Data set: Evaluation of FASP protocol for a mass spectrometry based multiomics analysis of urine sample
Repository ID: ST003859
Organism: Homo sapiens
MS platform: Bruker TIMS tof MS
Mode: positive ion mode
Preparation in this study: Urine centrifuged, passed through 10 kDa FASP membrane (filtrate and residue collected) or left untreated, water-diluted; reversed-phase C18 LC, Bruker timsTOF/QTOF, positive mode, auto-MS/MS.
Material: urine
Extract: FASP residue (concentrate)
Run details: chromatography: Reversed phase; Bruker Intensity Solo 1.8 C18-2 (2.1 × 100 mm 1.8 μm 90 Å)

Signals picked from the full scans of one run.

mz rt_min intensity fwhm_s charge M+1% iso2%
381.1147 7.53 1.9e4 8 1 19 -
302.1935 7.55 5.8e4 4 1 19 2
396.1653 7.57 2.3e4 5 1 21 6
827.9514 7.58 3.2e4 4 2 94 -
319.1235 7.58 1.6e4 6 1 19 -
297.1420 7.59 2.3e4 5 1 18 -
456.2374 7.63 1.3e4 6 1 31 -
307.0760 7.63 2.9e4 8 1 16 -
249.0736 7.63 1.9e4 8 1 15 -
61.0391 7.63 1.9e4 8 - - -
266.0999 7.64 3.3e4 7 1 16 -
130.0486 7.64 1.8e4 7 1 8 -
413.1470 7.64 1.3e4 4 2 49 -
453.3393 7.69 4.1e4 5 1 25 4
403.1540 7.69 1.3e4 7 1 18 -
274.1987 7.70 1.4e5 5 1 19 3
169.1208 7.71 1.2e4 6 1 11 -
328.2088 7.74 1.8e4 6 1 20 -
203.1082 7.75 1.8e4 5 1 12 5
220.1348 7.75 1.4e4 5 1 15 8
257.1473 7.78 7.5e4 8 1 15 3
176.0690 7.79 1.8e4 8 1 18 -
241.2015 7.81 1.9e4 5 2 29 -
283.1263 7.81 1.8e4 7 1 20 -
330.2243 7.82 4.7e4 6 1 20 4
449.2278 7.87 1.4e4 5 1 24 7
186.1109 7.88 1.4e4 7 1 10 -
218.2095 7.91 2.6e4 5 1 17 -
332.2400 7.92 1.9e4 6 1 23 -
374.2502 7.97 2.7e4 6 1 24 -
286.1984 7.98 6.5e5 6 1 19 3
507.2362 7.98 3.7e4 9 1 24 -
227.1256 7.98 1.9e4 6 1 15 -
267.1354 7.98 1.8e4 7 - - -
285.1457 7.98 2.2e4 7 - - -
269.1470 7.99 2.0e4 8 1 16 -
316.2088 8.01 1.2e4 6 1 19 -
328.2087 8.03 2.1e4 9 1 23 -
267.1208 8.10 1.7e4 4 1 19 -
271.1628 8.14 3.8e4 7 1 16 -
374.2503 8.14 3.0e4 6 1 21 3
191.0685 8.18 4.1e4 8 - - -
330.2243 8.19 1.4e5 6 1 23 3
288.2142 8.19 1.1e5 7 1 20 2
259.1629 8.19 1.8e4 7 - - -
267.1304 8.20 2.9e4 6 1 16 -
298.1985 8.20 2.4e4 6 1 18 -
289.1133 8.20 1.8e4 6 1 15 -
239.1368 8.21 2.3e4 7 1 17 -
356.2396 8.22 2.0e4 5 1 25 -
400.2655 8.23 5.2e4 5 1 24 -
701.4869 8.24 1.9e4 4 1 36 9
679.5050 8.25 8.5e4 5 - - -
402.2810 8.26 1.6e4 6 1 21 5
416.3122 8.26 1.4e4 5 1 34 -
340.2561 8.27 1.7e5 5 2 44 -
315.1198 8.27 3.6e4 8 1 22 4
680.5083 8.27 3.5e4 5 1 27 -
297.1095 8.27 2.5e4 8 1 18 -
407.1602 8.28 1.3e4 6 1 23 -
312.2139 8.29 6.5e4 5 1 19 4
293.1356 8.29 3.1e4 7 - - -
197.0791 8.29 1.8e4 7 1 13 -
308.1829 8.31 8.8e4 5 1 19 -
379.2082 8.32 1.6e4 7 1 24 6
429.1692 8.34 4.0e4 8 1 21 5
231.1571 8.34 3.7e4 7 1 12 -
389.1771 8.34 2.8e4 8 1 23 4
195.1362 8.34 2.4e4 8 1 15 -
371.1666 8.35 4.4e4 8 1 20 3
407.1874 8.35 2.3e4 7 - - -
213.1468 8.35 1.3e4 9 1 16 -
288.2144 8.36 7.4e4 6 1 17 -
300.2140 8.38 5.3e5 5 1 21 3
241.1413 8.38 1.7e4 5 1 15 -
642.3426 8.38 1.2e4 6 1 36 -
475.2430 8.41 7.3e4 5 1 26 6
330.2245 8.44 4.8e4 5 - - -
593.3275 8.44 1.8e4 5 1 38 -
211.1673 8.44 1.2e4 7 1 14 -
365.1892 8.47 2.0e4 6 1 21 10
595.3433 8.48 9.1e4 5 1 36 8
271.1627 8.53 1.1e5 8 1 19 -
331.2247 8.53 1.8e4 10 - - -
147.0752 8.53 1.3e4 7 1 7 -
170.0584 8.55 1.5e5 8 1 12 -
245.0898 8.55 5.9e4 8 - - -
452.1873 8.55 3.5e4 9 - - -
115.0530 8.55 1.7e4 8 - - -
254.1365 8.55 1.3e4 8 1 19 -
293.1443 8.56 2.4e4 8 1 19 -
407.1601 8.56 1.2e4 7 1 25 -
358.2557 8.57 2.0e4 6 1 21 -
130.0485 8.57 1.8e4 8 - - -
219.0996 8.59 4.0e4 8 1 14 -
237.1100 8.59 2.4e4 7 1 14 -
247.1054 8.59 1.3e4 8 1 16 -
310.1983 8.60 4.1e5 6 1 22 -
312.2137 8.60 4.6e4 16 - - -
565.2779 8.60 1.3e4 9 1 31 7
